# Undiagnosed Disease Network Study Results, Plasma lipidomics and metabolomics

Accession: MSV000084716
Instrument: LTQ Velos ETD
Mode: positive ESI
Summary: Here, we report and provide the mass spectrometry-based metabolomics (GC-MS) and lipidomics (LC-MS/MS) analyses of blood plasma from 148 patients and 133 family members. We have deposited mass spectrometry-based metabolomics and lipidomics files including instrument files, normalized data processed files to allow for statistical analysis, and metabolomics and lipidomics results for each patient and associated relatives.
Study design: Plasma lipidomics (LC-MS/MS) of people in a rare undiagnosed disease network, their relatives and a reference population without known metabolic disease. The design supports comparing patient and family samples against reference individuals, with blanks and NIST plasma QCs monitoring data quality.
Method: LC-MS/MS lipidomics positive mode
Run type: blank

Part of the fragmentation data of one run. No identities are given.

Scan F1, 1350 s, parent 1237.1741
m/z 1189.1271|100 1221.0468|82 1205.1080|42 1203.2065|40 1101.2085|30 1115.2552|27 1027.1361|9 1187.9602|7 1114.4092|7 1131.2109|6 1100.3708|5 1222.0746|5 1117.2692|4 1219.6909|4.

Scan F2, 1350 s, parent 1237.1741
m/z 1188.2572|100 1220.1843|100 1204.2328|69 1100.2656|45 1202.2080|43 1114.1981|29 1187.6211|23 1201.2947|14 1130.3154|14 1113.5028|13 1219.1722|13 1203.2994|9 1099.3076|8 1026.2688|8.

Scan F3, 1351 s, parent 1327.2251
m/z 1276.3575|100 1292.2749|61 1188.1487|49 1204.0101|42 1220.1599|37 1202.3365|27 1275.5076|23 1100.1777|18 1291.6066|16 1262.2435|15 1114.3376|15 1187.1984|14 1294.1941|10 1242.1489|9.

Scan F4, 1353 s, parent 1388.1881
m/z 1337.0216|100 1249.1029|52 1353.1660|41 1191.2104|18 1281.0939|16 1265.0651|15 1263.0338|14 1248.4447|13 1352.1521|13 1160.9795|9 1175.0925|9 1264.3400|8 1323.1144|7 1247.2800|5.

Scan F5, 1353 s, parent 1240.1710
m/z 1191.2147|100 1207.0620|88 1223.0736|70 1117.2356|32 1103.1394|28 1205.3042|28 1221.9838|23 1190.5299|15 1116.3588|12 1204.6637|9 1133.1539|8 1102.1487|8 1119.3090|6 1207.9008|5.

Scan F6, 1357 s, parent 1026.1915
m/z 728.9223|100 149.0448|74 594.9367|54 221.0843|46 654.9031|35 534.9698|35 460.9505|30 742.9738|27 400.9843|27 225.0428|20 281.0505|18 668.9542|18 239.0948|18 608.9892|17.

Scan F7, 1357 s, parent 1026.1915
m/z 993.1147|100 905.0873|18 1009.2137|17 1008.5950|6.

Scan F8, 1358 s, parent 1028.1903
m/z 149.0447|100 730.9196|98 221.0843|48 596.9326|34 729.9231|33 656.9005|29 728.9233|26 744.9788|24 534.9648|23 225.0434|21 594.9332|21 595.9360|20 400.9869|19 239.0947|18.

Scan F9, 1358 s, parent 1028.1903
m/z 995.0907|100 1011.0367|26 907.1843|14.

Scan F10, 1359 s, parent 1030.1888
m/z 997.2112|100 1013.0788|30 909.1410|15 996.3040|14 908.1591|5.

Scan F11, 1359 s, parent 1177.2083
m/z 1143.0331|100 1129.0264|66 1161.0985|44 1040.9438|34 1145.1741|12 1055.1210|8 953.2084|6 1071.0636|4 967.1664|4 1054.3545|4 1144.0200|4.

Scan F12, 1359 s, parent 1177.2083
m/z 1142.1283|100 1128.0067|53 1160.1259|46 1040.1230|24 1144.0197|17 1054.1941|13 1141.0134|6 966.1249|6 1142.7543|5 1038.9794|4.

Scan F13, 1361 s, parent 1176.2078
m/z 1141.0546|100 1127.0968|63 1159.1101|47 1039.0258|37 1143.1564|17 1053.1366|14 965.0412|11 1158.1063|8 951.0317|5 1069.2014|3.

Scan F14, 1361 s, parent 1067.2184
m/z 1049.0715|100 1049.8594|91 979.2150|77 1009.1921|45 905.3446|44 891.3087|43 981.8470|43 1008.0164|40 1031.8658|39 1007.0197|36 987.2710|34 757.2005|32 935.3002|32 476.0421|31.

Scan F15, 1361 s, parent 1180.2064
m/z 1145.3215|100 1131.3029|74 1163.2339|68 1043.1566|36 1144.5940|21 1147.2422|14 1057.2703|12 1162.2791|9 1042.3387|9 1130.2035|6 1146.3082|4 968.2531|3 881.5318|3 1056.2592|3.

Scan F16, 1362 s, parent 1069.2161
m/z 1053.1353|100 1052.0859|42 1008.8840|31 981.0770|27 965.1923|23 1009.7986|23 1048.2964|22 984.4675|22 1006.8869|21 1034.0814|20 818.8868|17 1033.0929|16 926.1145|16 1051.0441|16.

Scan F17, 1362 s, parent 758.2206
m/z 281.0512|100 299.0619|87 149.0451|71 341.0183|70 359.0286|64 415.0370|63 221.0847|52 355.0703|51 225.0432|35 429.0892|20 344.9767|20 239.0952|18 285.0097|16 147.0659|13.

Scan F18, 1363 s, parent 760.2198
m/z 281.0510|100 149.0449|99 299.0617|88 221.0845|59 417.0349|55 341.0179|54 359.0284|54 283.0482|47 361.0262|45 343.0158|44 301.0588|43 355.0700|43 225.0431|40 415.0363|39.

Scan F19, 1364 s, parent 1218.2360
m/z 1200.7701|100 1159.1777|89 1201.8990|89 1131.2841|67 1161.7249|62 1115.0992|56 1056.8594|55 919.7228|51 852.0284|49 915.6970|47 895.5161|47 1174.0907|47 715.6747|45 834.6687|42.

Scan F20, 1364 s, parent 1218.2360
m/z 1130.4548|100 1200.1724|99 932.1941|76 1155.4873|61 1042.2314|57 1182.6531|54 1143.8510|53 1173.8945|51 1128.3656|51 945.5665|42 1101.6930|42 1133.6051|40 615.3325|39 774.2766|37.

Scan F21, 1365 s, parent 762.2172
m/z 149.0448|100 283.0479|83 281.0508|75 301.0587|70 343.0151|66 299.0614|59 221.0844|55 361.0264|54 282.0511|51 417.0342|51 300.0623|45 357.0671|42 151.0415|35 223.0806|33.

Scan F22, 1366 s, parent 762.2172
m/z 507.1108|100 505.1329|95 283.0637|86 506.1492|69 281.0439|61 431.0884|54 282.0491|40 433.1714|33 284.0462|30 432.1138|27 504.1645|24 285.0124|19 430.1417|19 429.1165|17.

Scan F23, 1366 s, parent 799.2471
m/z 781.2729|100 739.3986|35 782.6445|23 725.5471|22 184.1633|18 782.0292|18 679.0903|18 763.4551|18 369.3347|16 668.3620|14 383.1724|14 627.3851|14 569.3622|13 453.2770|13.

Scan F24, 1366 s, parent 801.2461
m/z 782.6285|100 783.8814|77 727.7160|71 555.3461|69 780.6536|67 567.0287|61 473.3636|59 557.5815|54 613.3344|52 569.3750|50 483.3890|49 792.2795|47 713.0410|47 741.0334|44.

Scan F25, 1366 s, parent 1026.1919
m/z 994.1735|100 1010.0181|37 906.0992|17 993.1547|9.

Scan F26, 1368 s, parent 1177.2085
m/z 1143.2534|100 1041.2637|53 1129.1615|44 1145.2212|15 1161.1997|14 967.2249|12 1142.2523|11 1128.3026|6 1040.1747|5 1071.2256|5 1070.5848|5 1055.2202|4 1144.4554|4 1054.5632|4.

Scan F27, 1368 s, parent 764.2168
m/z 283.0478|100 149.0448|100 301.0585|84 151.0414|65 343.0150|59 361.0271|52 223.0812|47 284.0480|46 419.0323|46 303.0555|44 345.0136|43 363.0242|41 344.0148|40 302.0596|39.

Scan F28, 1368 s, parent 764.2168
m/z 507.1705|100 283.0444|75 509.1343|64 508.1431|63 433.1216|55 506.1757|44 285.0211|42 284.0523|40 432.1209|38 282.0803|32 505.1949|29 431.1225|27 281.1127|26 434.1282|23.

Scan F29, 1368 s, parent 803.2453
m/z 785.8074|100 767.4157|69 784.7677|63 401.0437|63 673.4925|46 743.6976|42 462.1167|41 413.3926|41 557.4797|34 461.0662|34 685.5901|33 714.9210|33 547.5049|32 743.0115|31.

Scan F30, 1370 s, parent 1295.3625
m/z 1261.2520|100 1260.3998|52 355.1155|29 429.0624|27 430.1450|20 503.2721|17 281.0249|12 340.9242|10 356.0793|9 446.1365|7 371.1693|6 445.2088|6 1244.9292|6 431.2171|6.

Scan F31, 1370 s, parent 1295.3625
m/z 1259.7288|100 1260.4442|97 355.1820|47 429.1411|40 503.1718|30 356.1474|27 504.2173|19 430.0878|17 1258.5754|17 1261.1649|16 1038.1952|13 281.0467|10 577.1989|10 1244.2651|10.

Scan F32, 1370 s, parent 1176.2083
m/z 1142.3942|100 1128.2972|58 1040.2894|52 1141.7666|49 1160.2838|21 1070.1907|19 1144.4540|19 1127.5881|18 966.2847|15 1054.1091|12 1039.0972|7 1143.5505|7 1052.7294|6 952.1338|6.

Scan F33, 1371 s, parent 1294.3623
m/z 1259.2367|100 429.0715|62 503.0482|42 355.0418|36 1258.1760|29 341.0546|13 445.0835|12 281.0121|10 1257.1462|9 1243.4734|9 519.2358|6 358.9607|6 371.0645|5 325.0845|4.

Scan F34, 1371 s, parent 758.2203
m/z 281.0508|100 299.0615|92 341.0177|72 149.0448|68 359.0282|66 415.0363|65 221.0844|52 355.0697|51 225.0428|35 429.0886|20 239.0948|19 344.9762|19 285.0095|15 147.0656|15.

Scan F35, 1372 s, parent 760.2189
m/z 281.0505|100 149.0447|94 299.0613|93 221.0842|60 417.0344|58 341.0174|55 359.0277|53 283.0474|52 343.0153|50 225.0427|43 301.0588|42 355.0699|40 282.0508|38 361.0258|38.

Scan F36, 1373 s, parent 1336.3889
m/z 1319.3647|100 1248.7323|96 1175.1552|58 1211.2992|52 912.0095|43 597.1124|36 938.0986|34 1251.8472|32 1292.3600|30 879.4195|26 743.6073|25 566.3697|25 1301.8586|24 1025.5417|24.

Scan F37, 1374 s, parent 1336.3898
m/z 1248.3719|100 1174.1567|38 812.7599|30 757.4581|24 798.4506|24 1160.1613|23 1212.0885|20 918.7580|20 1247.2814|19 1317.9652|18 748.7702|16 911.0037|15 1277.0549|14 1012.0072|12.

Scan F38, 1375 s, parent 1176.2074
m/z 1159.1721|100 1141.1660|88 1127.2957|70 1039.1755|45 1143.0293|40 1069.2505|23 1126.6580|20 1053.2567|17 1158.0034|13 965.1563|12 1140.0262|6 951.1503|5 1055.0298|5 1102.0032|4.

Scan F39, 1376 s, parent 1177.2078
m/z 1162.0258|100 1130.0361|42 1144.0994|39 1042.1019|27 1146.1533|21 1072.0912|13 1056.2269|10 968.0914|9 1128.8739|8 1162.8170|7 1055.3958|6 1118.7745|6 1071.1686|5 1091.9330|3.

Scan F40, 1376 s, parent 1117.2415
m/z 995.1713|100 1011.2576|99 1101.1926|66 1010.6240|57 1069.3054|51 994.4097|36 981.1793|27 1085.0970|26 1083.1273|24 907.0853|19 1068.6265|15 1100.0790|11 1009.2103|9 993.1462|9.

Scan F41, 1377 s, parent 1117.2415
m/z 994.2235|100 1010.2545|89 1100.2428|58 1068.3459|50 1082.3464|27 1084.2202|26 1009.2895|26 993.2935|24 980.2629|21 1099.1666|15 906.2712|13 1067.6405|10 979.1221|6 892.1187|4.

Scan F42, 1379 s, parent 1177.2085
m/z 1161.1089|100 1129.2625|25 1054.9271|22 1145.1201|20 1143.3060|19 966.1267|13 1048.6332|10 1128.5116|8 1071.1128|7 1117.6920|7 1119.0592|7 1041.0930|6 1088.0441|6 755.4799|5.

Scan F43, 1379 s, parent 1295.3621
m/z 1261.4049|100 1260.4791|61 355.2659|50 1278.7020|40 429.1876|29 1262.8971|26 1259.1123|23 920.3606|21 1208.2119|20 683.3107|20 503.1813|19 371.1822|17 555.3548|17 521.1908|16.

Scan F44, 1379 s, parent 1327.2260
m/z 1293.1761|100 1277.1926|94 1188.9144|80 1221.1644|55 1203.1086|35 1101.0651|30 1205.1537|27 1187.4441|17 1115.1779|12 1131.1091|10 1224.3226|9 1263.1184|7 1146.4554|7 1152.5406|7.

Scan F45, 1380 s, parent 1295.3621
m/z 1260.3318|100 1235.2332|82 1277.1116|70 1259.6143|54 1232.4843|44 977.6106|42 429.1166|41 1258.8976|38 430.0993|36 1132.1340|33 1196.2103|31 1210.6663|30 1195.1212|30 982.7281|30.

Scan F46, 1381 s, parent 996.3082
m/z 371.0856|100 445.1511|90 355.0170|73 429.0507|52 341.0470|33 519.1981|31 908.1549|20 503.2021|14 267.0529|14 358.9828|12 280.9734|10 324.9645|10 285.0544|10 593.1628|7.

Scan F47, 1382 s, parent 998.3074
m/z 371.1023|100 445.2313|74 355.0773|65 372.1481|49 373.1948|49 341.0755|47 429.1410|45 447.1888|44 356.1995|43 357.1897|37 446.2792|37 431.1577|33 521.2491|23 430.1760|21.

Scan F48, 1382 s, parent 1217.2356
m/z 1042.1719|100 1158.3053|58 793.5726|51 1130.1039|45 1199.6693|42 831.6719|38 1077.0077|36 1027.7729|34 585.4050|34 1082.7927|31 348.2217|30 1160.0227|30 1138.6888|26 1058.6437|26.

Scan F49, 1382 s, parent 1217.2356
m/z 1129.2067|100 1199.1985|94 1157.2766|74 1199.9235|41 609.4858|36 1055.4587|35 1138.8068|34 790.8717|34 549.1961|33 677.8831|30 1173.9902|29 634.0771|28 958.9919|25 1047.0344|25.

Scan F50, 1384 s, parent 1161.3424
m/z 1113.3778|100 1112.5537|46 429.1682|31 1102.3398|27 503.3988|19 898.9401|19 1088.9785|19 1097.2435|17 355.1135|15 1114.9901|15 1144.3767|15 356.0762|14 1127.4498|14 286.2305|12.

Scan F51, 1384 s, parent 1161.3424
m/z 1112.2925|100 429.1866|90 1110.7156|58 1126.3363|57 430.1088|49 1124.9652|48 355.1406|45 578.0742|39 919.8011|32 577.1657|32 1086.9344|29 1044.2716|27 1074.1809|26 1144.2079|23.

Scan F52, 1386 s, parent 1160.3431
m/z 429.1603|100 1111.3411|76 503.1837|41 281.1770|30 1124.4459|27 1100.2976|21 1109.9790|20 840.0441|19 706.3572|19 359.1561|18 802.8202|17 355.1768|16 1000.6121|16 952.1073|15.

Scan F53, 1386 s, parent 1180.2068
m/z 1131.2002|100 1081.8082|68 950.1007|52 1162.9607|52 1147.6733|51 1073.2865|47 1043.0861|39 761.7066|37 546.6171|34 1075.6251|29 623.5562|28 1100.8375|28 1120.0394|28 933.9016|28.

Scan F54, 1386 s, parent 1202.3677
m/z 583.3393|100 1041.4348|65 1115.0852|64 326.1075|58 949.6682|54 1186.1619|52 309.2523|50 1167.7651|47 1100.6261|46 841.9250|46 1152.4249|43 1047.0874|43 971.5873|41 784.7385|41.

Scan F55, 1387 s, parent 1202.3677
m/z 1184.9957|100 855.8596|97 1158.5459|88 870.0405|88 613.7147|81 950.9810|78 1142.1208|72 1114.2202|72 1087.9877|65 1169.1953|65 764.6177|65 1184.2538|58 971.0186|57 1145.2776|54.

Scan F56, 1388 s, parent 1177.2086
m/z 1134.7104|100 1119.3397|92 1017.0894|89 911.3221|78 1050.0221|75 786.8950|62 1143.4358|59 868.7363|54 707.5558|52 1067.7822|43 1129.0809|43 835.3134|43 1103.8828|42 894.6445|38.

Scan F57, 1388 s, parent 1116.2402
m/z 1082.2297|100 1100.2260|56 1068.2622|56 980.2707|22 1084.2087|19 994.2363|15 1010.2572|13 1067.3436|9 1081.1390|9 1099.1305|8 906.3011|8 355.1784|7 371.1942|4 979.2458|4.

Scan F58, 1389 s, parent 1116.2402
m/z 1081.2275|100 1067.0793|81 1099.1088|71 993.1357|32 1083.2048|30 979.0568|30 1009.2359|27 1080.6058|22 905.1074|9 1097.9143|9 1082.5044|7 371.1347|6 355.0955|6 445.1532|6.

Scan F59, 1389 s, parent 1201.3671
m/z 1113.2621|100 1183.3167|99 1039.1975|59 710.2373|46 1142.0026|44 1140.9514|40 1116.2354|30 845.6141|27 1184.2177|27 775.5390|27 841.6272|26 1031.3905|26 901.2390|26 940.7728|24.

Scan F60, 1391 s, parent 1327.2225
m/z 1293.1450|100 1277.2495|91 1189.1914|40 1276.5679|32 1220.9302|28 1310.3958|26 1203.1926|23 1205.2469|21 1188.5266|19 1268.1292|18 1311.1606|15 1292.1010|11 1101.1005|9 1100.0142|8.

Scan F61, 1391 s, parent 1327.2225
m/z 1276.3463|100 1292.1888|67 1188.2646|39 1220.1694|26 1275.4071|25 1291.5077|24 1204.1461|20 1201.8844|17 1262.3380|9 1309.6914|8 1267.8860|8 1292.8567|8 1114.2756|7 1099.9192|7.

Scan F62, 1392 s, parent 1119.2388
m/z 1012.2769|100 1084.3344|83 1070.1185|64 1102.2754|56 996.2397|38 1086.1539|29 1011.3923|26 1083.5076|22 982.2647|19 1101.6638|18 995.4025|12 1010.3790|11 1100.8790|10 922.2042|9.

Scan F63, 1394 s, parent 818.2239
m/z 355.0697|100 281.0507|42 221.0843|40 299.0614|37 149.0448|29 415.0362|24 285.0092|24 341.0180|23 359.0280|22 225.0428|16 239.0947|15 400.9845|12 344.9761|9 266.9991|8.

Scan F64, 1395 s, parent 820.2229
m/z 355.0697|100 357.0677|70 221.0843|62 281.0508|52 149.0448|49 356.0703|49 299.0616|46 285.0094|27 225.0430|26 341.0178|22 359.0285|21 417.0340|20 239.0946|20 283.0484|18.

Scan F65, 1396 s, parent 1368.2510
m/z 1351.0326|100 1334.0836|61 1309.5839|46 1308.8931|44 1352.0414|42 429.0676|38 1333.0752|28 1332.0919|28 1201.1293|27 1167.3002|26 1280.9210|23 989.2648|21 1295.2462|20 1039.0680|19.

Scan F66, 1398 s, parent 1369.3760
m/z 1336.3669|100 1335.1959|29 429.1096|24 355.1765|20 431.1684|13 357.1830|12 430.1935|12 504.1361|12 505.2738|10 356.0682|10 341.1192|9 1338.3197|8 1320.3561|7 503.0756|7.

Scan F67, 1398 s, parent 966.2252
m/z 668.9553|100 149.0448|86 221.0844|69 594.9367|60 534.9701|49 460.9512|31 225.0429|29 239.0947|23 281.0508|20 400.9845|18 299.0614|17 147.0656|14 167.0553|13 475.0029|11.

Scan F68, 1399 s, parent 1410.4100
m/z 1393.1227|100 1323.1935|88 1375.4763|59 543.3429|58 1402.1198|54 1392.1271|52 1248.3064|51 839.8252|50 1321.0454|31 1275.2048|30 836.1600|30 639.6685|29 1051.2548|28 966.9874|25.

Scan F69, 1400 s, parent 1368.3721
m/z 1332.7373|100 1333.4575|97 429.1132|80 355.1584|70 503.2075|44 1331.5797|24 341.0793|18 445.1824|14 1317.2946|12 371.1797|11 577.1870|10 281.0829|10 651.0873|8 324.9750|6.

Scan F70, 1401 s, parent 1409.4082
m/z 1324.0919|100 1321.3558|72 1391.0591|47 1187.2185|46 1081.0603|40 913.5220|38 1293.2546|36 1348.7137|35 1345.2299|33 1294.6172|33 643.4258|30 1375.3293|29 921.8468|29 1391.9718|28.

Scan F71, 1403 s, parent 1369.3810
m/z 1335.1315|100 355.1110|37 429.0768|26 1333.7140|20 502.9895|19 445.1118|18 504.2041|11 357.1100|11 1318.5688|11 430.1161|9 431.0762|8 341.2234|7 1319.4462|7 281.0975|6.

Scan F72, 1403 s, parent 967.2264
m/z 670.9533|100 149.0448|95 221.0843|68 596.9336|48 536.9673|31 669.9548|29 595.9363|25 225.0426|24 239.0943|22 147.0657|22 668.9590|20 460.9528|20 534.9694|20 535.9727|18.

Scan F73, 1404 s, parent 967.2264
m/z 935.2321|100 951.3322|64 950.6219|16 847.2165|8 933.7725|3.

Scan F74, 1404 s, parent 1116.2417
m/z 1068.2446|100 980.2787|97 1084.2974|44 1082.0831|43 1010.1797|37 994.3317|30 979.1522|24 1100.3971|22 1067.3716|22 906.2613|20 1083.3193|13 892.1448|12 1099.6577|9 1098.9028|8.

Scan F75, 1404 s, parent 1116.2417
m/z 1067.1766|100 979.1566|82 1083.3574|34 1081.2708|27 1099.2628|24 993.3257|21 905.1768|19 891.0820|17 1009.3500|16 1082.5740|12 1098.2030|11 1080.5327|6 1028.2152|5 1066.0527|5.

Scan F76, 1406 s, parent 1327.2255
m/z 1293.0580|100 1277.2805|98 1276.6755|55 1205.0349|32 1189.2228|24 1188.4797|23 1309.9802|17 1221.1771|15 1291.8893|12 1275.3911|10 1204.0354|10 1270.0277|8 1268.8098|8 1298.0519|7.

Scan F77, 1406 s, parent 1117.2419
m/z 1070.1613|100 982.1630|77 1012.2237|53 1084.2787|51 1086.0215|47 1102.0845|43 996.2157|27 981.1536|23 1069.3884|21 1011.2641|16 908.2325|15 995.4183|12 980.0758|11 1100.8682|11.

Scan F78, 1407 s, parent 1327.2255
m/z 1276.1207|100 1292.2223|92 1327.2107|67 1220.2888|58 1188.2375|41 1204.3890|35 1291.2902|29 1219.4531|23 1308.9628|17 1239.0385|13 1274.8121|13 1267.5862|12 1203.4135|12 1202.0718|11.

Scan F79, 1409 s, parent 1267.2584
m/z 1217.1099|100 1233.3778|66 1129.2294|25 1232.2651|18 1143.3176|16 1161.3284|14 1251.2076|8 1145.0935|7 1071.2183|6 1055.0992|6 1040.9056|5 1250.2297|5 1160.5310|5 1238.1549|5.

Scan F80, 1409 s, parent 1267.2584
m/z 1216.2559|100 1232.3666|70 1231.7461|42 1142.3090|26 1215.3247|17 1159.7855|13 1209.7411|10 966.1197|9 1160.4309|8 1141.3910|8 1236.5956|8 1128.4191|7 1233.6760|7 1249.0538|6.

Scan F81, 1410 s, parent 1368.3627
m/z 1351.4105|100 1309.5393|55 1352.3652|43 1334.1510|42 1333.1897|40 1311.7744|33 1281.1666|30 1310.2323|21 1353.2396|16 1161.2085|15 662.8613|14 1326.4382|14 1322.5856|13 810.2355|13.

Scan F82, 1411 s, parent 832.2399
m/z 355.0698|100 221.0843|43 281.0508|41 299.0614|36 149.0448|30 415.0363|24 341.0176|22 285.0093|20 359.0280|20 225.0428|18 239.0947|16 400.9846|12 344.9762|8 266.9990|8.

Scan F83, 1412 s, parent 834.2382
m/z 355.0696|100 357.0674|66 221.0842|60 281.0507|51 149.0448|51 356.0704|47 299.0614|43 285.0091|27 225.0428|25 239.0946|24 341.0171|21 283.0479|20 282.0511|20 359.0280|19.

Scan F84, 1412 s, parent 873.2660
m/z 855.7656|100 309.2967|53 837.4512|43 855.0146|38 785.8442|29 813.8008|23 575.2253|23 759.5989|22 249.1183|22 554.1921|20 797.8512|20 697.5349|18 813.0606|18 497.2097|18.

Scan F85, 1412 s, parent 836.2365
m/z 357.0676|100 355.0695|61 356.0705|56 221.0842|55 149.0446|48 358.0680|42 283.0478|41 281.0507|39 301.0582|35 299.0619|31 359.0643|30 223.0804|29 417.0344|29 225.0426|23.

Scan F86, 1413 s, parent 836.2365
m/z 357.0601|100 356.1019|53 355.0916|53 358.0438|39 359.0604|30 505.1104|18 283.0402|16 281.0545|14 819.1531|14 507.1018|12 282.0434|11 431.1380|11 506.1082|11 432.1044|7.

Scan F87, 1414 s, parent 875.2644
m/z 856.6694|100 858.7699|55 760.5161|40 578.5347|33 607.1259|32 672.7813|25 659.5715|22 595.4255|22 563.1603|20 577.6860|20 771.7477|18 802.1541|18 857.7464|18 850.9552|16.

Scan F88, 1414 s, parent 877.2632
m/z 718.7688|100 859.8971|91 577.7180|90 788.9989|51 859.0236|50 832.7552|37 704.5463|35 789.7592|33 603.6443|32 529.4136|31 575.3989|30 385.3353|29 461.2787|27 387.1454|25.

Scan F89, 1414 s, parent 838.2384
m/z 838.2486|100 357.0867|44 359.0549|32 358.1002|30 356.0972|16 355.0811|13 360.0488|10 283.0437|9 507.0919|8 821.1504|8 433.0948|6 506.1415|6 284.0613|5 285.0230|5.

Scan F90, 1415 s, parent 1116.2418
m/z 1027.9424|100 1009.2643|74 1099.0380|55 1081.1794|38 1098.2030|29 993.1599|26 1056.0532|25 1097.4468|22 1067.1743|19 979.0146|17 953.8020|17 815.4728|16 1081.9451|16 1080.1324|15.

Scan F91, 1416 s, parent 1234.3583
m/z 1186.5208|100 429.1823|27 1199.1334|21 519.1862|14 1218.1368|14 503.0628|13 1153.6310|12 671.1512|12 248.9789|12 887.0247|11 355.1606|11 872.7612|11 648.5453|11 1185.4950|10.
